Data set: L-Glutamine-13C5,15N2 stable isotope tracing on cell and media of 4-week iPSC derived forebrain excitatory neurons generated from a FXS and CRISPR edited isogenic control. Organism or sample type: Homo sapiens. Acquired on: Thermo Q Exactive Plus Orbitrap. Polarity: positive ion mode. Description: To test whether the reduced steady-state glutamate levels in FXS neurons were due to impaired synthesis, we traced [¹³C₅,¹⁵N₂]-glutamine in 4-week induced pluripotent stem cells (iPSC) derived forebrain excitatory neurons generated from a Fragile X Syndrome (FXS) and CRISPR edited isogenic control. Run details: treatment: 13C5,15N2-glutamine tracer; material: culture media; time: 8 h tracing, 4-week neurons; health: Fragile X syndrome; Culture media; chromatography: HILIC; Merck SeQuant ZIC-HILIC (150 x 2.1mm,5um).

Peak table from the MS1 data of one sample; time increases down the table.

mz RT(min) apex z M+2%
224.112 7.19 2.2e5 - -
269.040 7.19 1.9e5 - -
214.099 7.19 1.9e5 - -
127.050 7.19 1.4e5 - -
213.094 7.19 1.2e5 - -
97.040 7.19 1.2e5 - -
291.022 7.19 8.8e4 - -
124.898 7.19 7.9e4 - -
96.056 7.19 7.9e4 - -
219.098 7.19 7.3e4 - -
203.103 7.19 6.7e4 - -
101.060 7.19 5.7e4 - -
300.166 7.19 5.4e4 - -
536.165 7.19 5.4e4 - -
229.119 7.19 5.2e4 - -
388.181 7.19 5.0e4 - -
175.108 7.19 4.6e4 - -
198.965 7.19 4.5e4 - -
232.119 7.19 3.9e4 - -
247.058 7.21 6.2e5 1 -
212.084 7.21 1.6e5 - -
105.045 7.21 1.1e5 - -
98.985 7.21 8.0e4 - -
309.042 7.21 6.3e4 - -
167.118 7.21 4.8e4 - -
150.092 7.21 4.3e4 - -
212.116 7.21 3.4e4 - -
276.144 7.24 1.6e5 - -
234.185 7.24 6.0e4 - -
140.011 7.24 5.5e4 - -
332.118 7.24 4.7e4 - -
150.128 7.26 1.5e5 - -
328.106 7.26 1.2e5 - -
169.074 7.26 7.0e4 - -
188.092 7.26 5.1e4 - -
266.142 7.26 4.7e4 - -
304.087 7.29 1.7e5 - -
308.091 7.29 1.2e5 - -
240.109 7.29 6.7e4 - -
262.129 7.31 2.0e5 1 -
287.060 7.31 1.3e5 - -
156.984 7.31 1.2e5 - -
246.097 7.31 1.1e5 - -
105.045 7.31 1.1e5 - -
303.090 7.31 5.4e4 - -
158.981 7.31 4.5e4 - -
264.108 7.33 5.7e5 1 -
198.011 7.33 2.0e5 - -
129.055 7.33 1.2e5 - -
165.076 7.33 8.9e4 - -
83.050 7.33 8.3e4 - -
384.150 7.33 4.7e4 - -
212.087 7.36 1.6e5 - -
79.229 7.36 9.5e4 - -
147.065 7.36 8.1e4 - -
124.040 7.36 7.3e4 - -
381.151 7.36 6.1e4 - -
222.111 7.36 5.4e4 - -
611.054 7.36 4.4e4 - -
164.107 7.36 3.9e4 - -
158.154 7.38 8.0e5 - -
132.102 7.38 7.0e5 - -
287.044 7.38 4.2e5 - -
395.048 7.38 2.9e5 - -
552.060 7.38 1.9e5 - -
660.064 7.38 1.4e5 - -
183.087 7.38 1.3e5 - -
138.055 7.38 1.1e5 - -
452.045 7.38 8.9e4 - -
397.045 7.38 8.0e4 - -
656.070 7.38 7.6e4 - -
152.983 7.38 4.9e4 - -
447.051 7.38 4.5e4 - -
723.051 7.38 3.9e4 - -
152.107 7.38 3.8e4 - -
497.060 7.41 7.6e5 - -
448.051 7.41 7.2e5 - -
179.041 7.41 7.0e5 - -
501.054 7.41 6.9e5 - -
285.047 7.41 6.7e5 - -
177.044 7.41 6.3e5 - -
342.044 7.41 5.0e5 - -
393.051 7.41 5.0e5 - -
391.054 7.41 4.9e5 - -
283.050 7.41 3.8e5 - -
442.060 7.41 3.8e5 - -
503.051 7.41 3.7e5 - -
450.048 7.41 3.0e5 - -
495.063 7.41 2.4e5 - -
707.076 7.41 2.3e5 - -
389.056 7.41 2.2e5 - -
181.038 7.41 2.0e5 - -
605.063 7.41 1.8e5 - -
289.041 7.41 1.7e5 - -
607.060 7.41 1.6e5 - -
344.041 7.41 1.5e5 - -
721.055 7.41 1.4e5 - -
658.067 7.41 1.3e5 - -
554.058 7.41 1.3e5 - -
550.063 7.41 1.3e5 1 -
